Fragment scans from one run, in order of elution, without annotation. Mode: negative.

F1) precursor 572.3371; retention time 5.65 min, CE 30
572.292:133 572.324:799 572.352:999

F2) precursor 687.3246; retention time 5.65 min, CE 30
657.331:999

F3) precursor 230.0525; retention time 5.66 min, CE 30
41.015:254 60.992:39 88.041:999 165.993:255

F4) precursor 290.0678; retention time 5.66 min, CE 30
70.032:616 88.042:104 120.013:363 128.036:999 141.051:175 148.006:269

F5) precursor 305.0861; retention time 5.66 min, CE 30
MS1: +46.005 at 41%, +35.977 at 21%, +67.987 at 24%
59.013:503 61.992:172 131.051:999

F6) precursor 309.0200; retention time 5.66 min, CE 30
70.030:730 131.051:999 135.031:203

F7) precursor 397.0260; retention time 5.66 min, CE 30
225.004:76 276.105:42 317.059:999 335.043:69

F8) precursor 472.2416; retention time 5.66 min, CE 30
128.038:717 275.090:788 428.259:983 442.229:999 442.241:333

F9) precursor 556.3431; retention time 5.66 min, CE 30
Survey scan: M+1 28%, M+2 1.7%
344.206:23 512.255:14 556.348:999

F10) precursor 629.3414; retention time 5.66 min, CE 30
541.342:384 585.332:999

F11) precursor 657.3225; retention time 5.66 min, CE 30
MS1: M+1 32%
657.317:500 657.356:999 657.402:699

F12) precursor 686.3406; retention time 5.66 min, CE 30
686.337:999 686.391:571

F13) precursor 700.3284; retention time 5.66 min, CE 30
656.283:999

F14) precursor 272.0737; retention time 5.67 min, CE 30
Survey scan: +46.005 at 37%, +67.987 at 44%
170.030:999

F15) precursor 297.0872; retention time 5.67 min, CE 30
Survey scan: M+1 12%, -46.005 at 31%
59.013:999 128.035:631 150.050:683 184.144:504

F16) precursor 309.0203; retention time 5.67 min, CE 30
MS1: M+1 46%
59.014:315 70.026:153 75.006:237 120.012:400 130.052:416 148.004:999
160.006:462

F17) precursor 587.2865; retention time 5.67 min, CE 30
71.014:38 89.027:42 113.030:64 129.019:51 149.045:183 393.102:30
411.118:61 455.129:176 543.286:140 557.259:177 569.338:358 587.286:999

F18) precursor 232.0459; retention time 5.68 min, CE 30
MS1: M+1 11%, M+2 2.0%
42.000:353 82.031:185 84.043:999 139.020:642 221.267:811 222.174:914
223.980:408 224.186:408 224.785:817 225.746:819 226.130:205 226.140:410
227.747:411 228.799:206 228.984:206

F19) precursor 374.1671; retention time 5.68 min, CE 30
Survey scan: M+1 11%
41.999:267 88.046:258 127.056:465 130.061:705 145.067:414 150.026:252
159.075:303 330.125:500 330.149:999 339.131:380

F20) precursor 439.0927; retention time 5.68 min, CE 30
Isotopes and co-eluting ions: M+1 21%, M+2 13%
65.996:117 294.838:62 395.089:214 395.112:999

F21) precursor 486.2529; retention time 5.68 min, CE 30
241.081:999 371.191:620 442.261:676

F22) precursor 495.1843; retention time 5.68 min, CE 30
495.187:999

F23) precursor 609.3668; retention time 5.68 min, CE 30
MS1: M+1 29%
422.923:126 565.325:487 565.347:999 565.390:146 591.250:199

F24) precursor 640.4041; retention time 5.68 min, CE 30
640.376:210 640.403:315 640.435:999 640.474:105

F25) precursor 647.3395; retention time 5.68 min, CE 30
89.021:52 587.184:999 587.215:67

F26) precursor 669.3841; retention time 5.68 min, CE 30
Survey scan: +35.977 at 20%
258.155:80 669.384:999

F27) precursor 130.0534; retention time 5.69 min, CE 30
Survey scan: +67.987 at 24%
41.017:341 71.018:337 88.044:999

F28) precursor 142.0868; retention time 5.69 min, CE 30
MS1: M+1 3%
59.015:999

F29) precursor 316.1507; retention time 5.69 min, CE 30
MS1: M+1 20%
130.087:999 256.234:400

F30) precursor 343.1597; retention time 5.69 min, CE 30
145.102:111 201.019:156 256.127:999

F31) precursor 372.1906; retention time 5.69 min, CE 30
113.037:123 145.097:330 157.094:145 187.112:999 214.158:85 258.133:279
271.183:500 372.186:585

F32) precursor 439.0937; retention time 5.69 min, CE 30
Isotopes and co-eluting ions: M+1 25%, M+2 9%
61.991:40 65.996:327 194.041:210 395.103:999

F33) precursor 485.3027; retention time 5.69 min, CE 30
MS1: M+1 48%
468.268:147 485.304:999

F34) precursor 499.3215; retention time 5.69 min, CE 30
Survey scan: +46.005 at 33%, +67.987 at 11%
145.102:104 455.240:73 472.237:112 499.322:999

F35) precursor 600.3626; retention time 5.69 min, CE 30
556.335:999 573.277:156

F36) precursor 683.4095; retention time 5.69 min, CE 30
683.313:256 683.343:102 683.394:538 683.411:999 683.450:179

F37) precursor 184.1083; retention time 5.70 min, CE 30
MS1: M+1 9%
41.015:999

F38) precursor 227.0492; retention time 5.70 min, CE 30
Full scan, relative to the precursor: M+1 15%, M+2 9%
59.015:581 102.058:153 121.032:999 148.976:923 153.005:374 183.000:819

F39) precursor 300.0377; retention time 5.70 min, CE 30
59.010:242 80.965:660 94.028:407 125.012:352 224.022:628 300.036:999

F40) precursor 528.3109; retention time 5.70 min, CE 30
128.035:174 223.115:115 284.140:603 440.285:54 484.282:281 528.305:999

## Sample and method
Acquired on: ABI Sciex 6600 TripleTOF
Run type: pooled QC
Method: HILIC, negative mode
Sample: chromatography: HILIC; ACQUITY UPLC BEH Amide (100 x 2.1mm,1.7um); sample source: holobiont; material: Holobiont
Data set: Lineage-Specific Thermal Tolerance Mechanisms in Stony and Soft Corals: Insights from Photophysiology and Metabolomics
